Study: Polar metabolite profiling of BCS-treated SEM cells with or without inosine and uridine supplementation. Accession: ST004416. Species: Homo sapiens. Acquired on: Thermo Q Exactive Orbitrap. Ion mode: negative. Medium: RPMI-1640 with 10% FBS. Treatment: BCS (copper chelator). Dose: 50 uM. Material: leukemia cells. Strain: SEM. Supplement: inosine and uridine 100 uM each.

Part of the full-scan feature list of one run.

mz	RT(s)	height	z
216.910	717	2.2e5	-
247.046	717	1.8e5	-
84.009	717	1.6e5	-
154.967	717	1.2e5	-
198.000	718	1.5e6	-
197.973	718	8.1e5	-
198.017	718	4.0e5	-
154.007	718	3.7e5	-
153.946	718	3.3e5	-
197.962	718	2.8e5	-
154.050	718	2.2e5	-
257.030	718	2.1e5	-
197.954	718	2.0e5	-
303.036	718	2.0e5	-
156.005	718	1.7e5	-
148.995	718	9.8e4	-
198.062	719	1.1e6	-
135.988	719	7.3e5	-
99.009	719	7.2e5	-
267.072	719	4.0e5	-
307.030	719	2.7e5	-
154.048	719	2.7e5	-
422.087	719	1.7e5	-
98.991	719	1.0e5	-
461.057	720	6.8e5	1
421.043	720	6.1e5	-
108.993	720	3.4e5	-
152.998	720	2.5e5	-
137.026	720	1.7e5	-
114.021	720	1.6e5	-
420.047	720	1.6e5	-
294.993	720	1.1e5	-
259.046	722	5.4e5	-
502.877	722	2.5e5	-
504.877	722	2.2e5	-
82.961	722	7.5e4	-
197.911	723	7.0e5	-
153.993	723	2.8e5	-
197.967	723	2.3e5	-
431.047	723	1.4e5	-
